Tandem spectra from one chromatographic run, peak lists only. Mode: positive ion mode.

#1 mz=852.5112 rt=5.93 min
strong (>30%): 852.510

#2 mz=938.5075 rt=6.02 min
strong (>30%): 938.510
medium (5-30%): 894.518 936.491
weak (<5%): 189.078 380.330 734.445 834.495 893.508 895.522 896.514

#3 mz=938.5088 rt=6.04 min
strong (>30%): 938.509
medium (5-30%): 894.518
weak (<5%): 129.056 189.077 335.132 380.330 398.338 734.441 895.522 896.529

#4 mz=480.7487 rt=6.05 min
strong (>30%): 398.340 480.745
medium (5-30%): 83.048 129.054 189.074 233.068 255.047 399.345 400.348 458.753

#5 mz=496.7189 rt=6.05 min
strong (>30%): 398.341 399.344
medium (5-30%): 186.969 198.970 216.977 234.989 350.677 380.332 440.355 441.350

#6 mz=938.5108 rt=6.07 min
strong (>30%): 938.510
medium (5-30%): 894.520
weak (<5%): 189.075 335.132 380.329 398.340 734.446 834.497 895.523 896.525

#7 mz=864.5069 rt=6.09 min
strong (>30%): 864.509
medium (5-30%): 129.100
weak (<5%): 84.044 116.070 157.119 169.134 187.143 200.087 217.130 261.121

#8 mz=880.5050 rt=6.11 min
strong (>30%): 880.506
medium (5-30%): 110.075 129.103 186.085 197.129 201.120 213.081 229.124 411.227 867.389

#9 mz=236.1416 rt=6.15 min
strong (>30%): 136.052 142.122
medium (5-30%): 96.023 124.113 137.059 138.049 143.125
weak (<5%): 107.094 113.967 162.893

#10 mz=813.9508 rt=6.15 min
strong (>30%): 185.165 199.105 213.159 227.102 326.169
medium (5-30%): 86.097 136.074 183.148 214.160 732.640

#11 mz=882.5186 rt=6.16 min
strong (>30%): 882.522
weak (<5%): 136.074 185.165 190.061 199.108 300.153 311.115 322.689 807.918 866.497

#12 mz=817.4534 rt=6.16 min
strong (>30%): 185.164 199.109 213.160 227.103
medium (5-30%): 86.095 136.073 183.148 201.122 211.143 326.169

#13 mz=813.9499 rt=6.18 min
strong (>30%): 136.077 185.164 199.108 213.160 227.102 326.171
medium (5-30%): 183.148 211.143 214.161 228.100

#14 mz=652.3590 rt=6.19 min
strong (>30%): 120.082 129.103 136.075 193.098 217.136 219.148 233.163 245.129 344.196 576.973

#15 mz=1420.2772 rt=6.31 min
strong (>30%): 245.125 1420.286
medium (5-30%): 116.070 360.195 1079.759 1381.599 1381.906 1382.608 1414.592 1415.290

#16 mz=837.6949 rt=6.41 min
strong (>30%): 798.435 798.943 799.438
medium (5-30%): 129.101 159.094 183.151 274.103 472.203 585.287 653.877

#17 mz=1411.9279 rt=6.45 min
strong (>30%): 217.134 245.129 1411.926
medium (5-30%): 116.070 136.074 187.145 263.141 272.161 1373.566 1373.905

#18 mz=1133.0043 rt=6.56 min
strong (>30%): 185.165 1133.005
medium (5-30%): 86.098 116.071 186.167 187.142 213.159 217.133 245.130 360.191

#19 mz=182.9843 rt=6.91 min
strong (>30%): 97.970
medium (5-30%): 113.964 114.953 116.969 126.982 131.968 140.954 141.958 148.977 154.064

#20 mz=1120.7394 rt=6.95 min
strong (>30%): 116.070 229.153 1120.749
medium (5-30%): 86.099 136.072 171.116 187.144 227.173 272.153 1082.804

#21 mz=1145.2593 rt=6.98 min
strong (>30%): 116.071 185.164 213.158
medium (5-30%): 86.098 136.073 143.117 186.165 187.145 229.157 1145.260

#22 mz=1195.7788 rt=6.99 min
strong (>30%): 202.082 301.150
medium (5-30%): 115.051 116.074 185.058 185.165 203.085 229.152 256.131 1172.490

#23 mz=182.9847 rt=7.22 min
strong (>30%): 97.969 100.932 113.965
medium (5-30%): 89.941 112.958 114.955 116.975 118.944 126.968 130.967

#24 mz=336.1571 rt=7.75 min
strong (>30%): 124.112 136.053
medium (5-30%): 81.069 95.087 123.116 137.055 138.049 162.069 243.894 245.979

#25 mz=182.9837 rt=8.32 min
strong (>30%): 97.968 113.964
medium (5-30%): 90.904 95.972 100.931 112.957 116.970 118.944 126.971 128.941

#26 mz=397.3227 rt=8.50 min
strong (>30%): 115.958 379.312
medium (5-30%): 113.962 133.971 199.004 263.992 311.945 331.950 380.318 393.966

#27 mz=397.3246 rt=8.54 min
strong (>30%): 115.959 379.314
medium (5-30%): 114.964 117.958 133.968 245.946 311.003 323.854 331.956 380.316

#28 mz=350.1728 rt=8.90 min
strong (>30%): 124.112 136.052
medium (5-30%): 97.110 98.984 115.040 116.045 123.116 138.052 162.074 350.178

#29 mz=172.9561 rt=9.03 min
strong (>30%): 90.904 92.901
medium (5-30%): 83.942 89.908 91.902 120.910 131.929 131.972 149.938 159.998

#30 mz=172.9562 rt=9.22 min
strong (>30%): 90.904
medium (5-30%): 80.993 83.932 88.906 90.932 92.902 112.958 113.963 133.930 149.938

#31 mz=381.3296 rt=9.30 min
strong (>30%): 111.035 129.046 381.330
medium (5-30%): 102.015 113.015 127.031 132.982 163.073 363.322 365.296

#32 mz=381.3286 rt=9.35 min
strong (>30%): 129.047 381.324
medium (5-30%): 111.061 114.958 145.045 227.825 251.851 347.296 363.322 364.319

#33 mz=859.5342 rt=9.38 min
strong (>30%): 859.536
medium (5-30%): 247.212 371.385 486.322 513.023 546.412 565.090 581.605 618.412 677.512

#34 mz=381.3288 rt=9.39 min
strong (>30%): 129.049 363.320 381.328
medium (5-30%): 98.978 111.036 113.019 115.963 127.031 145.044 296.826

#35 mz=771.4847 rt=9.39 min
strong (>30%): 771.486
medium (5-30%): 133.086 166.979 167.035 377.846 517.604 552.896 650.588 747.985 761.647

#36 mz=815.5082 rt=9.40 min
strong (>30%): 815.510
medium (5-30%): 136.084 290.265 421.908 580.901 622.041 771.512 789.968
weak (<5%): 185.091 292.226

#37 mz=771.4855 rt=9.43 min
strong (>30%): 771.486
weak (<5%): 138.149 306.325 320.990 463.018 498.255 507.041 549.469 559.394 711.912

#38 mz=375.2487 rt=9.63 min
strong (>30%): 375.249
medium (5-30%): 107.051 116.970 133.993 188.873 215.074 230.151 249.114 285.882 286.851

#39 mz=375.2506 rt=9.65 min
strong (>30%): 375.251
medium (5-30%): 114.945 118.039 185.091 222.895 236.892 255.052 275.024 288.949 291.867

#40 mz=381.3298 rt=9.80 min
strong (>30%): 145.042 381.328
medium (5-30%): 111.039 113.017 115.961 127.032 129.047 363.316 364.324 365.296

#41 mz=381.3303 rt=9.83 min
strong (>30%): 129.045 381.329
medium (5-30%): 111.039 113.014 121.962 127.031 145.045 208.983 363.316 365.300

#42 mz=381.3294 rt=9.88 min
strong (>30%): 381.330
medium (5-30%): 111.037 113.018 115.959 127.035 129.049 145.043 159.968 363.316 365.296

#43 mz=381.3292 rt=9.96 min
strong (>30%): 129.047 381.328
medium (5-30%): 95.007 111.036 113.013 127.030 130.046 145.044 347.287 363.318

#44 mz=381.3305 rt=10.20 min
strong (>30%): 129.047 381.329
medium (5-30%): 95.008 95.028 111.036 127.033 145.043 347.289 363.318 365.300

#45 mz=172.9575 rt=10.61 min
strong (>30%): 90.903 92.901
medium (5-30%): 70.945 88.016 89.941 108.911 122.026 131.928 133.928 149.937

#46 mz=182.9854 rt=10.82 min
strong (>30%): 97.969 100.931 113.963 116.973 118.944
medium (5-30%): 96.972 112.958 119.942 126.968 169.965

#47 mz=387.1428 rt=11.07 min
strong (>30%): 147.116
medium (5-30%): 98.988 132.094 148.121 161.132 173.132 326.906 328.072 330.946 348.938

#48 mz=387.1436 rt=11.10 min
strong (>30%): 147.117
medium (5-30%): 105.067 188.934 279.880 328.064 328.098 341.099 344.926 348.911 348.954

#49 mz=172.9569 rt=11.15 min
strong (>30%): 90.904 92.902
medium (5-30%): 85.957 88.906 89.913 89.942 90.929 130.045 131.931 131.974

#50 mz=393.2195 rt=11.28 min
strong (>30%): 170.994 189.005 307.135 309.151 311.168 327.162 328.177 329.175 347.188
medium (5-30%): 325.151

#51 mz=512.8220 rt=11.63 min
strong (>30%): 194.941 204.931 217.958 318.795 336.801 363.793 379.781 381.799 408.782 426.800

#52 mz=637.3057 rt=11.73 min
strong (>30%): 637.306
medium (5-30%): 147.116 203.881 337.025 338.023 391.090 393.086 394.085 449.142 450.171

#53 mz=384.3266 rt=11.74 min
strong (>30%): 384.328
medium (5-30%): 74.007 145.044 147.112 162.057 172.993 175.882 207.144 297.217 382.332

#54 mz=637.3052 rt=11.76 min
strong (>30%): 637.306
medium (5-30%): 147.115 271.207 337.024 393.085 449.150 581.240
weak (<5%): 253.203 272.214 450.154

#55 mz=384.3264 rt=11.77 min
strong (>30%): 384.327
medium (5-30%): 118.990 133.062 133.097 143.961 178.059 201.994 346.116 364.331 382.327

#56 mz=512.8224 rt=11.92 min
strong (>30%): 194.941 217.958 316.796 318.792 336.801 363.788 381.803 408.788 426.798
medium (5-30%): 319.797

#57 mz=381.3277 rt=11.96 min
strong (>30%): 118.983 127.030 129.047 178.978 198.088 201.040 213.055 351.291 371.320 381.331

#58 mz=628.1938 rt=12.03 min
strong (>30%): 223.064 225.043 281.054 299.062 355.069 356.071 371.104
medium (5-30%): 285.010 341.021 359.031

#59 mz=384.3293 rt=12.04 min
strong (>30%): 384.328
medium (5-30%): 109.068 111.050 156.987 168.945 190.110 209.003 257.193 351.293 382.330

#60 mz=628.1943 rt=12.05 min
strong (>30%): 223.063 281.052 285.010 299.061 355.069 356.071 357.066
medium (5-30%): 225.045 267.000 300.064

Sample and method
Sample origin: Solanum tuberosum
Acquired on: maXis Impact
Strain: Atlantic
Treatment: raw (unprocessed)
Material: potato tuber
Flesh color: White
Method: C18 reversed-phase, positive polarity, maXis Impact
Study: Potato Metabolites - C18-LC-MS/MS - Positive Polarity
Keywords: Potato metabolites
